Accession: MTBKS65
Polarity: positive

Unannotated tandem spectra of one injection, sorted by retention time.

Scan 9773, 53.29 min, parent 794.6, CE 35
ProductMz: 785.0,778.6,777.3,776.7,766.4,761.0,760.0,759.2,681.8,676.6,615.5,597.7,593.4,523.7,522.0,507.3,463.7,411.3,370.9,335.4,282.3,255.0
abundance: 3,5,5,6,4,6,4,6,5,5,100,11,4,4,4,4,3,3,3,4,4,6

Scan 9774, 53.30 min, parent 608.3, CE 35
ProductMz: 579.4,576.3,575.3,549.4,548.4,547.3,396.2,395.2
abundance: 2,2,7,3,41,100,2,7

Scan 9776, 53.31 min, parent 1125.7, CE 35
ProductMz: 1107.7,1106.6,1097.7,1096.7,1067.7,1066.6,1038.7,996.6,995.6
abundance: 15,24,2,4,60,100,4,4,6

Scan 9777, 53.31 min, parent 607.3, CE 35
ProductMz: 579.4,575.3,548.3,547.3,395.2
abundance: 3,7,17,100,7

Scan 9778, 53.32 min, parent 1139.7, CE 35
ProductMz: 1121.6,1121.0,1111.6,1081.5,1053.7,1010.7
abundance: 38,2,2,100,3,4

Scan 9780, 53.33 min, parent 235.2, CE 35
ProductMz: 118.1,86.1
abundance: 15,100

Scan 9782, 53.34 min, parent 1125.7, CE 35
ProductMz: 1107.7,1106.7,1097.8,1096.8,1067.7,1066.7,1066.0,1063.7,1039.8,1039.0,996.6,995.6,864.6
abundance: 25,22,4,4,100,87,12,2,4,2,7,7,2

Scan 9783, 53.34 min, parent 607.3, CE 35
ProductMz: 579.4,575.3,548.4,547.3,395.2
abundance: 3,6,19,100,9

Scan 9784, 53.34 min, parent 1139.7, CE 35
ProductMz: 1121.6,1111.8,1081.6,1053.6,1010.7
abundance: 38,3,100,3,4

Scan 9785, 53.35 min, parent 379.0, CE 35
ProductMz: 311.0,310.1
abundance: 100,40

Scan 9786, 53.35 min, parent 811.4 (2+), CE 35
ProductMz: 1222.6,1221.7,1166.7,1165.6,1164.5,1066.5,1065.4,994.4,802.0,794.1,793.2,788.5,787.8,737.5,736.7,727.7,723.5,722.6,681.0,680.1,666.9,666.1
abundance: 4,5,4,12,16,5,6,4,4,5,8,14,7,16,100,4,4,11,9,44,4,10

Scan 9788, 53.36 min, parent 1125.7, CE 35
ProductMz: 1107.7,1106.7,1097.6,1096.6,1067.6,1066.7,1065.9,1039.7,1038.7,996.7,995.7,994.8,864.6
abundance: 17,27,2,4,56,100,14,2,3,4,8,2,2

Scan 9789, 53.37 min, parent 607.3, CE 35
ProductMz: 579.3,575.4,548.3,547.3,395.2
abundance: 2,6,19,100,8

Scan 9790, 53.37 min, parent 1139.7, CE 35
ProductMz: 1121.6,1111.7,1081.6,1053.6,1010.6
abundance: 35,3,100,3,4

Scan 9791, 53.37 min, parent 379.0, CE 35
ProductMz: 311.0,310.0
abundance: 100,33

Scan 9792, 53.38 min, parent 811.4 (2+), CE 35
ProductMz: 1222.6,1221.7,1166.7,1165.6,1164.6,1066.6,1065.4,994.5,801.9,793.6,789.0,788.2,737.6,736.7,727.6,723.6,722.8,681.5,680.9,680.1,666.2,456.3
abundance: 6,4,5,17,11,5,6,3,5,10,7,15,17,100,3,2,11,2,9,47,9,3

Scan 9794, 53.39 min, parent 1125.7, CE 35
ProductMz: 1107.7,1106.7,1097.7,1096.6,1067.7,1066.7,1039.7,1038.7,996.7,995.7
abundance: 15,22,2,3,57,100,2,3,4,7

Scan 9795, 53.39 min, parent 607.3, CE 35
ProductMz: 579.3,575.3,548.4,547.3,395.3
abundance: 3,6,15,100,9

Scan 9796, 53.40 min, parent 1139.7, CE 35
ProductMz: 1121.6,1111.6,1081.6,1053.6,1010.5
abundance: 38,2,100,2,5

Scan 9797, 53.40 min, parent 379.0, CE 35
ProductMz: 311.0,310.0
abundance: 100,30

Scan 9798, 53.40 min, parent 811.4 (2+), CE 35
ProductMz: 1222.6,1221.5,1166.6,1165.6,1164.6,1066.5,1065.5,995.5,994.6,801.8,794.1,793.2,788.5,787.8,737.5,736.6,727.7,722.7,680.5,679.8,666.5,665.9
abundance: 6,5,3,14,14,5,5,3,4,4,4,6,15,6,21,100,4,13,33,21,7,8

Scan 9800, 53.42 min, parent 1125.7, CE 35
ProductMz: 1107.7,1106.6,1096.7,1067.7,1066.6,1038.7,996.7,995.7
abundance: 12,21,3,43,100,3,3,6

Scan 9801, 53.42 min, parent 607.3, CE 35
ProductMz: 575.3,548.3,547.3,395.3
abundance: 7,16,100,8

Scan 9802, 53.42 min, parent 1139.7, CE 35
ProductMz: 1121.6,1111.6,1081.5,1053.7,1010.6
abundance: 38,2,100,3,4

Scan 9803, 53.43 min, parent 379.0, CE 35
ProductMz: 311.0,310.0
abundance: 100,39

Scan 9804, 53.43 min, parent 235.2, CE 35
ProductMz: 118.1,86.1
abundance: 15,100

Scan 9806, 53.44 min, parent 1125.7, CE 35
ProductMz: 1107.7,1106.7,1097.8,1096.7,1067.6,1066.7,1063.7,1039.6,1038.7,996.6,995.7,864.5
abundance: 26,18,3,3,100,90,2,4,3,8,5,2

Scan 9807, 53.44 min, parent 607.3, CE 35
ProductMz: 579.3,575.3,548.3,547.3,395.2
abundance: 3,6,18,100,11

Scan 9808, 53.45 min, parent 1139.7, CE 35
ProductMz: 1121.6,1111.7,1081.6,1053.6,1010.7
abundance: 39,2,100,3,3

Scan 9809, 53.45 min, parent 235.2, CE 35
ProductMz: 118.1,86.1
abundance: 13,100

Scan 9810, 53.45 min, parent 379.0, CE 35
ProductMz: 310.9,310.0
abundance: 100,33

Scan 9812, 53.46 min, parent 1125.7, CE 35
ProductMz: 1107.6,1106.6,1096.7,1067.6,1066.7,1065.9,1039.6,1038.7,996.7,995.7,864.5
abundance: 22,23,5,75,100,13,3,4,5,7,2

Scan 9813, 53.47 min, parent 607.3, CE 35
ProductMz: 579.4,575.3,548.4,547.3,395.3
abundance: 3,7,17,100,10

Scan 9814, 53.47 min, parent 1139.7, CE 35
ProductMz: 1121.6,1111.6,1081.6,1081.0,1053.6,1010.6
abundance: 44,3,100,11,3,4

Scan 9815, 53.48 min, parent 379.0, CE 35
ProductMz: 311.0,310.0
abundance: 100,30

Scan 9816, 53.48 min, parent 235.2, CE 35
ProductMz: 118.2,86.1
abundance: 17,100

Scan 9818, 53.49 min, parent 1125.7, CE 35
ProductMz: 1107.7,1106.6,1097.6,1096.7,1067.7,1066.6,1039.7,1038.7,996.7,995.6,864.5
abundance: 23,23,3,4,79,100,3,3,4,7,2

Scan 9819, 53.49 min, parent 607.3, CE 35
ProductMz: 579.3,575.3,548.4,547.3,395.3
abundance: 3,7,15,100,10

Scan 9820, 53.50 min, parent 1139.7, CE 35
ProductMz: 1121.6,1111.5,1081.6,1053.5,1010.6
abundance: 39,3,100,3,4

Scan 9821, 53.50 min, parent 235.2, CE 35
ProductMz: 118.2,86.1
abundance: 16,100

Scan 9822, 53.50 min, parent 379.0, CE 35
ProductMz: 311.0,310.0
abundance: 100,31

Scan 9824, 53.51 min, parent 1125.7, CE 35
ProductMz: 1107.7,1106.8,1097.8,1096.7,1067.7,1066.8,1065.9,1039.7,1038.5,996.6,995.6,865.5,864.4
abundance: 26,16,4,4,100,81,8,5,3,8,6,2,3

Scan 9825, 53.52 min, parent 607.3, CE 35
ProductMz: 579.4,575.3,548.3,547.3,395.2
abundance: 3,7,19,100,11

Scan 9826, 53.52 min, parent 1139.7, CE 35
ProductMz: 1121.6,1111.6,1081.6,1080.6,1053.6,1010.6
abundance: 42,4,100,4,3,4

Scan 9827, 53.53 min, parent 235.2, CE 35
ProductMz: 118.2,86.1
abundance: 15,100

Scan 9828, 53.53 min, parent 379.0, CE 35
ProductMz: 311.0,310.0
abundance: 100,31

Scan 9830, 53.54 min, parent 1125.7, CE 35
ProductMz: 1107.7,1106.6,1097.7,1096.7,1067.6,1066.7,1066.0,1039.7,1038.6,996.6,995.5,864.5
abundance: 19,27,3,4,69,100,14,3,4,5,10,2

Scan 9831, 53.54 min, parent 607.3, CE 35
ProductMz: 579.4,575.2,548.4,547.3,395.2
abundance: 3,7,14,100,11

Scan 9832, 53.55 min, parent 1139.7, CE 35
ProductMz: 1121.6,1111.6,1081.6,1053.6,1010.5
abundance: 38,2,100,2,4

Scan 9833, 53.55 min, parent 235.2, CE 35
ProductMz: 118.2,86.1
abundance: 19,100

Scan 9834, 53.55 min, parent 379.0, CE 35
ProductMz: 311.0,310.1
abundance: 100,40

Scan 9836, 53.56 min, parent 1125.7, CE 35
ProductMz: 1107.7,1106.7,1097.7,1096.8,1067.6,1066.6,1039.7,1038.8,996.7,995.6,864.6
abundance: 28,22,4,4,94,100,4,3,7,8,3

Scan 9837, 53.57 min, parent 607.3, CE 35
ProductMz: 579.3,575.3,548.3,547.3,395.3
abundance: 3,7,18,100,12

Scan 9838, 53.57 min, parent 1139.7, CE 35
ProductMz: 1121.6,1111.7,1081.6,1053.6,1010.7
abundance: 37,2,100,3,3

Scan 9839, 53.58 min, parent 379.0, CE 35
ProductMz: 311.0,310.0
abundance: 100,32

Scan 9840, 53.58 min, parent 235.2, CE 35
ProductMz: 118.2,86.1
abundance: 23,100

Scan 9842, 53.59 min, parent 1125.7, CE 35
ProductMz: 1107.7,1106.7,1097.8,1096.7,1067.6,1066.6,1039.7,1038.7,996.6,995.6
abundance: 21,22,3,3,78,100,3,3,5,6

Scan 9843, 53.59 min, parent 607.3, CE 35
ProductMz: 579.3,575.3,548.3,547.3,395.2
abundance: 2,7,19,100,15

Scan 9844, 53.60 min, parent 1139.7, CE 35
ProductMz: 1121.6,1081.6,1053.6,1010.5
abundance: 37,100,3,5

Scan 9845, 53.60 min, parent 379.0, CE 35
ProductMz: 311.0,310.0
abundance: 100,29
